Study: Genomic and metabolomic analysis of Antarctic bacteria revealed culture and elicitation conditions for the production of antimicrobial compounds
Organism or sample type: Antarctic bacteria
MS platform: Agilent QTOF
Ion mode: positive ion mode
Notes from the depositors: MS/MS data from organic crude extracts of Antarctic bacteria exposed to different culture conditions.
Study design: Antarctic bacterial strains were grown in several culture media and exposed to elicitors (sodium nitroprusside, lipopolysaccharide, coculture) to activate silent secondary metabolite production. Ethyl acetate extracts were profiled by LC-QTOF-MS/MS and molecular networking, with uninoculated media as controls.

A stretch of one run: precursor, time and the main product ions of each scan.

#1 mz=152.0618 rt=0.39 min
[(55.018 23)  (81.044 15)  (82.025 26)  (96.066 12)  (109.039 52)  (110.021 71)  (111.023 12)  (124.060 13)  (134.043 69)  (135.017 100)  (135.050 24)  (136.000 24)  (136.017 19)  (136.057 11)]

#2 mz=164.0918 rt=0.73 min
[(63.004 9)  (69.030 17)  (70.033 10)  (71.056 17)  (81.037 9)  (94.032 19)  (120.040 14)  (120.072 12)  (121.047 17)  (121.073 14)  (139.080 9)  (149.061 12)  (162.070 9)  (164.088 100)]

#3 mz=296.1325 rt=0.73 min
[(95.083 7)  (163.174 2)  (164.087 79)  (165.085 9)  (218.079 3)  (236.107 2)  (251.063 4)  (296.130 100)]

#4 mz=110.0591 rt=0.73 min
[(55.049 29)  (55.929 21)  (65.035 15)  (67.037 25)  (68.042 17)  (69.067 13)  (72.932 34)  (81.029 30)  (81.932 31)  (82.060 100)  (83.045 18)  (83.062 19)  (85.033 22)  (86.091 16)]

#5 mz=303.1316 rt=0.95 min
[(89.050 9)  (115.041 16)  (166.072 15)  (174.022 11)  (186.036 14)  (195.076 41)  (224.075 14)  (241.135 15)  (244.092 11)  (268.118 14)  (275.020 11)  (285.107 100)  (286.119 16)  (289.101 9)]

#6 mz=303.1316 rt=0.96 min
[(61.016 6)  (109.076 4)  (115.038 5)  (167.046 6)  (168.064 4)  (181.060 7)  (182.069 5)  (195.078 100)  (196.079 20)  (197.056 5)  (206.068 13)  (207.075 15)  (208.080 4)  (237.093 4)]

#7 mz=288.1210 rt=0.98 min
[(139.107 24)  (160.033 23)  (164.074 100)  (164.103 9)  (170.089 44)  (186.083 53)  (222.104 36)  (230.127 44)  (232.899 21)  (243.028 68)  (244.009 49)  (260.078 64)  (261.110 27)  (270.098 37)]

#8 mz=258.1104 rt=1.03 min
[(70.052 30)  (129.051 39)  (136.059 57)  (141.092 34)  (146.085 30)  (155.051 41)  (156.063 31)  (173.065 47)  (174.108 31)  (184.059 98)  (200.090 37)  (212.056 43)  (212.092 100)  (213.004 46)]

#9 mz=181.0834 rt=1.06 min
[(51.014 6)  (77.027 4)  (107.033 4)  (127.043 3)  (153.040 4)  (154.049 11)  (155.050 7)  (156.063 3)  (181.080 100)]

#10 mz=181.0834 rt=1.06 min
[(98.044 5)  (109.063 7)  (125.056 27)  (127.043 5)  (128.040 7)  (134.871 5)  (151.112 4)  (153.041 13)  (154.050 100)  (155.051 10)  (166.116 6)  (168.055 3)  (179.046 8)  (181.080 27)]

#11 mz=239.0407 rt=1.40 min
[(90.049 60)  (95.034 97)  (120.065 100)  (130.052 68)  (148.022 46)  (159.026 42)  (172.968 55)  (200.102 51)  (211.042 69)  (221.993 99)  (222.078 58)  (222.998 72)  (224.165 72)  (225.142 45)]

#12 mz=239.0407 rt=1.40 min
[(93.052 39)  (96.030 40)  (105.055 79)  (106.052 33)  (121.052 27)  (122.082 26)  (130.050 100)  (166.068 31)  (169.062 45)  (174.039 46)  (184.067 30)  (210.049 33)  (223.038 33)  (223.111 27)]

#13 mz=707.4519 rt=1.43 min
[(98.088 2)  (99.086 1)  (140.051 1)  (200.972 1)  (294.026 1)  (707.450 100)]

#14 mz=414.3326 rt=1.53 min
[(70.053 56)  (125.043 64)  (170.914 47)  (192.071 63)  (196.115 60)  (220.092 100)  (250.171 75)  (276.068 68)  (289.080 45)  (350.142 64)  (370.023 52)  (382.171 92)  (397.168 75)  (397.223 84)]

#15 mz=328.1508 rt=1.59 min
[(95.053 15)  (105.070 17)  (121.059 40)  (122.064 12)  (125.054 12)  (173.089 13)  (177.048 100)  (177.101 14)  (178.077 16)  (221.074 16)  (273.153 13)  (288.147 12)  (315.076 23)  (315.093 15)]

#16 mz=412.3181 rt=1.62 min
[(55.049 3)  (56.046 2)  (78.028 3)  (81.065 3)  (98.091 31)  (99.093 4)  (105.062 3)  (123.108 2)  (147.070 2)  (150.120 3)  (157.093 2)  (187.032 3)  (397.287 2)  (412.314 100)]

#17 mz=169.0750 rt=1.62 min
[(65.033 16)  (89.032 21)  (91.049 39)  (105.062 55)  (105.076 19)  (111.039 43)  (115.046 14)  (120.087 31)  (128.043 100)  (141.053 43)  (141.117 21)  (144.038 62)  (154.017 26)  (156.084 30)]

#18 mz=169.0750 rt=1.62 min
[(58.059 18)  (65.033 44)  (89.034 26)  (100.009 17)  (105.028 49)  (105.063 28)  (115.051 46)  (116.045 100)  (126.029 38)  (128.045 73)  (130.024 23)  (141.046 21)  (144.039 48)  (154.023 85)]

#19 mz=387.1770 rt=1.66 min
[(69.028 5)  (99.078 5)  (105.065 100)  (106.065 10)  (121.058 9)  (131.115 6)  (132.118 5)  (137.057 5)  (177.054 6)  (201.014 5)  (229.078 6)  (238.174 6)  (303.230 4)  (360.867 6)]

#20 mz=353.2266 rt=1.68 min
[(83.041 60)  (91.047 52)  (93.012 80)  (106.065 69)  (107.078 51)  (121.059 98)  (137.036 89)  (163.118 68)  (168.074 51)  (179.090 96)  (179.102 79)  (182.083 93)  (206.075 60)  (249.055 100)]

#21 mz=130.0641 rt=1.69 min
[(59.070 5)  (60.075 4)  (73.024 17)  (77.034 8)  (78.031 7)  (91.047 11)  (103.052 10)  (105.028 6)  (105.065 14)  (106.058 4)  (114.085 9)  (114.094 8)  (117.050 7)  (130.060 100)]

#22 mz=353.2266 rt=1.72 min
[(57.027 100)  (67.048 37)  (68.989 41)  (71.077 42)  (79.047 46)  (93.065 39)  (105.025 69)  (123.030 48)  (128.042 37)  (137.058 55)  (161.068 50)  (192.039 53)  (236.027 85)  (324.093 39)]

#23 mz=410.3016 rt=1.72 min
[(56.046 3)  (221.128 2)  (221.900 1)  (232.138 3)  (265.161 2)  (274.045 2)  (303.156 3)  (324.107 1)  (344.001 1)  (361.758 2)  (392.177 1)  (393.198 2)  (394.146 3)  (410.298 100)]

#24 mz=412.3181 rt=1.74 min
[(101.049 34)  (111.031 41)  (150.074 34)  (167.062 36)  (173.074 40)  (210.104 31)  (259.056 35)  (262.205 39)  (277.071 39)  (277.167 36)  (295.098 32)  (362.143 33)  (370.061 54)  (394.298 100)]

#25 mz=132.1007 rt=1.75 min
[(57.027 12)  (58.056 16)  (59.063 14)  (60.073 70)  (68.018 14)  (73.019 100)  (77.029 45)  (78.023 21)  (91.045 35)  (93.061 18)  (94.052 18)  (104.039 21)  (105.061 38)  (107.043 28)]

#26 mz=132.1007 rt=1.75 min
[(55.047 8)  (58.058 100)  (59.065 55)  (60.074 20)  (65.029 11)  (73.019 40)  (77.029 35)  (78.035 7)  (79.045 16)  (91.047 21)  (106.058 7)  (107.035 8)  (107.074 13)  (117.044 7)]

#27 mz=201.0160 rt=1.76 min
[(58.059 51)  (67.045 74)  (69.025 100)  (77.031 49)  (79.044 77)  (89.028 40)  (91.047 45)  (101.027 37)  (103.043 35)  (117.046 56)  (120.070 91)  (128.049 57)  (144.071 52)  (158.085 38)]

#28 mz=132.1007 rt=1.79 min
[(53.031 24)  (58.059 100)  (59.068 72)  (60.075 39)  (61.078 11)  (73.024 82)  (77.032 65)  (79.011 12)  (79.050 27)  (91.047 23)  (93.062 15)  (105.062 11)  (107.045 15)  (120.072 9)]

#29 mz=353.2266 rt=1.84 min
[(99.074 4)  (105.064 8)  (198.070 6)  (230.131 7)  (231.128 6)  (240.059 7)  (259.108 10)  (275.149 4)  (281.210 7)  (318.187 10)  (325.094 4)  (335.234 8)  (336.095 9)  (353.223 100)]

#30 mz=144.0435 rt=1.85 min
[(59.068 36)  (60.075 43)  (69.029 29)  (79.050 23)  (84.072 23)  (87.041 26)  (89.034 54)  (91.052 18)  (108.980 27)  (116.043 100)  (117.055 41)  (118.061 13)  (119.077 23)  (144.041 67)]

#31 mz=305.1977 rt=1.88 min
[(55.051 22)  (69.068 10)  (77.035 10)  (79.053 21)  (81.068 12)  (83.081 9)  (91.051 9)  (95.080 14)  (97.069 6)  (105.067 100)  (106.069 13)  (107.080 6)  (143.053 6)  (205.074 10)]

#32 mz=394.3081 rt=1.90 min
[(67.047 1)  (79.046 3)  (81.059 2)  (85.074 2)  (98.088 35)  (99.089 3)  (112.102 3)  (126.115 2)  (131.079 2)  (183.104 2)  (204.164 1)  (267.164 4)  (379.279 3)  (394.303 100)]

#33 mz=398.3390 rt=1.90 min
[(55.009 15)  (55.047 12)  (73.059 15)  (81.065 16)  (82.062 12)  (84.071 12)  (98.088 100)  (105.058 13)  (107.048 11)  (123.065 13)  (135.067 8)  (141.060 15)  (145.091 15)  (384.236 8)]

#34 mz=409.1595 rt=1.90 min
[(87.036 3)  (96.990 2)  (100.037 2)  (116.061 2)  (253.097 3)  (281.119 2)  (300.146 4)  (305.214 2)  (379.231 1)  (380.001 2)  (383.107 2)  (409.155 100)]

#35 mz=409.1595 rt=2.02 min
[(95.075 68)  (101.055 68)  (114.072 63)  (163.056 65)  (175.096 68)  (203.085 79)  (221.104 90)  (224.079 57)  (233.136 61)  (269.172 71)  (271.102 59)  (271.185 68)  (277.176 100)  (395.239 75)]

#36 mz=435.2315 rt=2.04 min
[(55.043 70)  (86.082 59)  (115.045 90)  (133.078 84)  (152.015 47)  (207.030 74)  (239.131 64)  (252.150 46)  (303.114 38)  (303.149 53)  (315.215 43)  (347.128 100)  (377.215 55)  (421.086 40)]

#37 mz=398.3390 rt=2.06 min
[(55.051 4)  (67.049 2)  (69.066 3)  (93.063 9)  (95.075 3)  (98.090 16)  (123.115 4)  (126.112 2)  (133.093 2)  (149.130 5)  (212.103 3)  (217.769 4)  (313.171 2)  (398.335 100)]

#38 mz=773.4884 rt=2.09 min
[(62.074 1)  (378.259 2)  (398.241 100)  (399.013 1)  (399.243 21)  (400.044 1)  (400.247 2)  (770.089 1)  (773.495 82)]

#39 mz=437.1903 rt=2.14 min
[(87.039 47)  (88.017 80)  (105.066 100)  (123.113 63)  (126.087 28)  (126.976 26)  (133.086 88)  (151.986 24)  (152.112 27)  (173.073 23)  (185.148 30)  (241.143 32)  (279.150 35)  (437.186 91)]

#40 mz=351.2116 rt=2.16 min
[(67.013 34)  (106.998 32)  (119.035 29)  (131.989 30)  (155.034 43)  (199.065 30)  (260.055 35)  (289.056 46)  (318.093 100)  (333.150 76)  (334.155 54)  (336.105 56)  (336.138 30)  (337.104 35)]

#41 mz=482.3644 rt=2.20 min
[(57.051 43)  (59.068 23)  (99.100 20)  (115.095 22)  (116.096 6)  (133.113 9)  (157.145 96)  (175.155 9)  (215.191 11)  (233.194 15)  (283.098 6)  (465.362 100)  (466.367 40)  (467.365 12)]

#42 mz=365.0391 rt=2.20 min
[(71.104 80)  (85.118 100)  (89.081 64)  (123.136 73)  (125.152 49)  (126.155 52)  (133.111 68)  (175.106 52)  (260.256 61)  (279.125 39)  (307.283 38)  (331.250 43)  (347.292 77)  (347.312 40)]

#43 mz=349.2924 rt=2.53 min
[(57.074 32)  (71.095 8)  (89.066 83)  (100.123 19)  (107.078 10)  (111.028 13)  (113.133 18)  (133.096 42)  (151.097 22)  (177.117 18)  (195.132 100)  (196.137 46)  (243.241 19)  (335.282 19)]

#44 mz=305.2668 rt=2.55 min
[(83.080 20)  (85.068 10)  (85.106 83)  (89.065 100)  (91.063 56)  (92.060 20)  (104.117 19)  (109.112 8)  (149.098 28)  (151.105 17)  (213.249 8)  (260.076 13)]

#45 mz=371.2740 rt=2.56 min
[(95.093 58)  (153.131 73)  (191.114 34)  (220.125 65)  (229.127 24)  (255.221 100)  (266.999 66)  (295.251 48)  (300.185 15)  (301.059 22)  (355.126 44)]

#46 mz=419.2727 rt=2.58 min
[(87.041 46)  (88.048 7)  (89.057 11)  (182.077 4)  (214.042 4)  (229.209 5)  (239.144 10)  (251.042 4)  (293.090 4)  (348.200 4)  (363.133 5)  (363.166 9)  (376.262 6)  (419.272 100)]

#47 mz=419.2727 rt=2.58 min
[(57.067 9)  (71.083 6)  (72.085 5)  (85.097 6)  (87.041 37)  (89.055 14)  (109.025 6)  (133.082 12)  (170.056 6)  (246.154 7)  (266.081 4)  (377.253 5)  (378.198 5)  (419.274 100)]

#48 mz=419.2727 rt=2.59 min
[(55.052 13)  (57.067 93)  (71.083 45)  (87.043 100)  (89.053 12)  (107.081 15)  (122.054 29)  (123.123 16)  (143.058 15)  (202.080 12)  (210.101 13)  (221.150 14)  (227.192 13)  (255.120 19)]

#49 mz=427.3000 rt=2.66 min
[(57.071 8)  (69.032 4)  (83.083 9)  (95.088 10)  (111.044 4)  (151.107 3)  (218.110 7)  (219.213 6)  (233.153 7)  (301.169 4)  (343.079 3)  (412.358 4)  (413.324 6)  (427.303 100)]

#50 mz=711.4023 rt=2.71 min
[(89.059 2)  (173.105 1)  (271.222 4)  (293.185 1)  (435.278 4)  (614.449 1)  (655.506 1)  (656.542 1)  (684.240 1)  (702.486 4)  (702.798 1)  (711.404 100)]

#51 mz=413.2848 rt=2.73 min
[(59.050 3)  (109.103 3)  (133.083 1)  (267.284 2)  (287.184 1)  (359.159 1)  (397.275 2)  (398.319 3)  (413.285 100)]

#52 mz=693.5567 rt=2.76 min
[(690.782 1)  (693.566 100)]

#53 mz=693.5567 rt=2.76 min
[(363.158 1)  (407.433 1)  (432.186 1)  (693.567 100)]

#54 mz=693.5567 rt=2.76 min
[(97.011 3)  (97.064 1)  (105.071 3)  (208.011 2)  (219.173 2)  (287.110 1)  (343.068 1)  (351.064 2)  (423.140 1)  (485.121 2)  (633.483 3)  (639.346 1)  (679.286 1)  (693.566 100)]

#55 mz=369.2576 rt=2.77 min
[(89.061 13)  (113.061 18)  (136.079 37)  (179.105 21)  (181.123 31)  (189.162 11)  (215.193 26)  (263.203 11)  (279.203 19)  (283.262 100)  (341.385 15)  (353.278 14)  (356.257 18)  (369.253 18)]

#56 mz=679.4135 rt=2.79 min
[(679.420 100)  (679.637 1)]

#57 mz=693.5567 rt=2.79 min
[(59.047 1)  (177.111 1)  (235.147 1)  (254.181 1)  (334.134 1)  (546.327 1)  (664.350 1)  (666.300 1)  (687.996 1)  (693.566 100)]

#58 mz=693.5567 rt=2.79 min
[(115.073 1)  (167.118 2)  (177.128 1)  (212.129 1)  (230.143 2)  (242.289 3)  (283.225 1)  (335.145 1)  (351.236 1)  (382.211 1)  (539.359 1)  (553.284 1)  (637.354 1)  (693.565 100)]

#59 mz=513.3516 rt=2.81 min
[(261.114 1)  (331.755 1)  (381.231 1)  (510.329 1)  (513.358 100)]

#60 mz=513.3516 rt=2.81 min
[(232.019 1)  (261.190 2)  (268.093 1)  (320.265 1)  (382.298 1)  (479.307 1)  (498.347 1)  (498.389 1)  (513.355 100)]

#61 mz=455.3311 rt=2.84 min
[(262.141 1)  (455.336 100)]

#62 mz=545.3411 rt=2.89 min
[(118.040 2)  (415.314 1)  (486.324 1)  (518.157 2)  (527.289 3)  (541.348 1)  (545.344 100)]

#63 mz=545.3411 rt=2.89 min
[(57.069 2)  (137.056 5)  (215.078 2)  (265.039 1)  (348.118 2)  (361.242 2)  (385.265 2)  (403.225 2)  (447.313 2)  (460.368 3)  (527.293 5)  (527.324 2)  (528.198 2)  (545.346 100)]

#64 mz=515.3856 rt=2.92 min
[(73.062 4)  (138.055 4)  (145.074 2)  (149.052 2)  (211.128 7)  (273.093 3)  (299.292 2)  (329.134 2)  (396.143 3)  (474.298 2)  (482.355 2)  (497.329 2)  (512.330 2)  (515.390 100)]

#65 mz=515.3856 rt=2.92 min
[(151.072 3)  (163.088 4)  (205.115 4)  (208.074 4)  (237.178 5)  (252.092 4)  (289.163 3)  (297.226 3)  (314.206 5)  (317.165 7)  (326.956 5)  (371.225 3)  (431.304 3)  (515.391 100)]

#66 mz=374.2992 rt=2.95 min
[(97.101 6)  (144.208 5)  (356.288 5)  (374.298 100)]

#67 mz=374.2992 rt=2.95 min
[(180.048 70)  (336.432 26)  (356.285 100)]

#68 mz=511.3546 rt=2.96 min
[(295.179 1)  (323.238 1)  (326.190 2)  (415.312 1)  (447.217 1)  (472.442 1)  (480.262 1)  (493.319 1)  (505.684 1)  (511.360 100)]

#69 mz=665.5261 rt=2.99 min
[(59.051 3)  (175.135 2)  (234.183 1)  (292.116 1)  (310.065 2)  (376.205 2)  (530.338 2)  (621.624 2)  (649.457 1)  (656.499 1)  (656.979 6)  (657.005 3)  (657.494 2)  (665.531 100)]

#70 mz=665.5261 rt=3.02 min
[(57.033 2)  (101.056 2)  (109.100 3)  (220.061 2)  (264.123 1)  (277.177 2)  (291.062 1)  (294.088 1)  (327.281 2)  (380.139 1)  (382.219 2)  (409.286 3)  (426.372 1)  (665.533 100)]

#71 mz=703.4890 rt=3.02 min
[(215.103 3)  (341.302 6)  (430.906 2)  (443.293 3)  (494.251 4)  (509.454 2)  (587.922 2)  (590.295 1)  (614.387 1)  (630.414 1)  (687.356 1)  (688.480 3)  (699.887 1)  (703.494 100)]

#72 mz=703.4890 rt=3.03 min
[(140.068 4)  (176.072 5)  (195.005 6)  (268.054 5)  (313.099 7)  (333.200 10)  (341.294 5)  (355.243 5)  (384.282 13)  (401.172 6)  (490.344 4)  (561.283 4)  (687.329 5)  (703.496 100)]

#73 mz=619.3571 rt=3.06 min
[(618.310 4)  (618.990 2)  (619.290 3)  (619.362 100)  (619.446 6)  (619.634 4)]

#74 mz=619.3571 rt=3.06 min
[(113.057 6)  (171.101 3)  (379.279 6)  (617.279 4)  (619.360 100)]

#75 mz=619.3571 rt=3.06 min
[(83.046 13)  (174.129 10)  (317.174 2)  (396.171 16)  (425.251 3)  (496.403 1)  (499.289 4)  (573.356 1)  (619.357 100)]

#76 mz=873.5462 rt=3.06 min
[(133.110 2)  (259.175 4)  (335.248 3)  (387.303 3)  (510.430 3)  (592.501 5)  (666.521 2)  (677.321 1)  (868.309 1)  (873.546 100)]

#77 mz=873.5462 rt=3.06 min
[(147.097 15)  (258.049 8)  (265.087 6)  (387.270 6)  (397.243 7)  (400.142 5)  (589.413 4)  (591.505 6)  (601.528 9)  (603.550 4)  (805.736 6)  (859.761 4)  (869.165 8)  (873.547 100)]

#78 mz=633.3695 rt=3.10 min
[(265.174 16)  (293.174 9)  (341.306 8)  (349.660 7)  (400.320 4)  (521.251 3)  (556.310 2)  (616.367 2)  (618.463 7)  (633.375 100)]

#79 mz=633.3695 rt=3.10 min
[(275.151 9)  (333.132 9)  (341.292 15)  (342.297 6)  (466.110 5)  (494.501 5)  (534.342 7)  (543.496 4)  (548.401 7)  (575.379 6)  (604.391 6)  (616.333 7)  (619.366 14)  (633.374 100)]

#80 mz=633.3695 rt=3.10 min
[(71.047 48)  (85.027 20)  (137.060 18)  (151.108 31)  (160.029 59)  (189.081 22)  (237.059 42)  (253.092 31)  (289.209 58)  (341.325 25)  (349.191 22)  (363.175 44)  (432.252 17)  (633.376 100)]

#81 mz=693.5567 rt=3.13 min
[(265.110 2)  (287.243 1)  (353.269 3)  (471.231 1)  (509.353 1)  (532.364 1)  (629.468 1)  (655.582 1)  (689.296 1)  (693.563 100)]

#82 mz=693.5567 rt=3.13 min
[(120.086 1)  (121.103 1)  (203.126 1)  (351.229 1)  (357.046 1)  (425.293 2)  (557.366 3)  (569.398 2)  (569.447 1)  (578.395 4)  (631.257 1)  (677.346 2)  (689.436 1)  (693.562 100)]

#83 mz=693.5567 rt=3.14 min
[(72.079 2)  (87.043 2)  (95.085 5)  (106.050 2)  (108.079 2)  (153.129 6)  (192.103 4)  (280.260 2)  (291.112 3)  (389.282 2)  (459.292 2)  (633.602 2)  (690.219 1)  (693.559 100)]

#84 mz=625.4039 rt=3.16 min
[(105.070 100)  (215.101 6)  (309.201 4)  (327.249 14)  (385.293 4)  (441.334 5)  (608.410 6)  (611.370 5)  (625.401 82)]

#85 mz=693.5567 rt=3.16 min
[(59.060 1)  (60.047 1)  (354.268 1)  (435.233 2)  (436.258 1)  (437.244 2)  (468.278 1)  (587.971 1)  (632.351 1)  (661.443 1)  (691.738 1)  (693.560 100)]

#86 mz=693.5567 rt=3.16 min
[(59.059 7)  (95.087 3)  (105.067 2)  (169.095 2)  (340.260 1)  (355.272 2)  (410.256 2)  (436.222 1)  (437.247 5)  (438.309 1)  (487.166 3)  (577.396 1)  (622.365 1)  (693.561 100)]

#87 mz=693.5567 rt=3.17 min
[(80.052 9)  (165.126 3)  (205.058 4)  (239.233 6)  (310.281 4)  (381.177 3)  (382.177 3)  (435.228 10)  (436.238 19)  (437.242 7)  (438.240 3)  (455.254 3)  (537.271 3)  (693.559 100)]

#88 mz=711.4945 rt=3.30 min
[(61.026 1)  (81.037 1)  (85.031 1)  (117.055 1)  (123.117 1)  (244.235 1)  (313.272 1)  (469.271 2)  (470.280 1)  (483.290 2)  (711.502 100)]

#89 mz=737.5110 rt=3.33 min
[(57.071 1)  (67.053 1)  (201.067 2)  (255.225 1)  (342.786 1)  (343.323 1)  (387.305 1)  (397.328 1)  (483.301 1)  (495.290 3)  (733.683 1)  (737.516 100)]

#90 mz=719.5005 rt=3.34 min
[(59.062 1)  (299.252 1)  (379.157 1)  (435.236 74)  (436.237 21)  (437.238 4)  (437.416 1)  (438.240 1)  (453.242 1)  (523.482 1)  (716.988 1)  (719.508 100)]

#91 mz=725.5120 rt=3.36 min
[(61.028 1)  (87.041 1)  (483.302 1)  (725.520 100)]
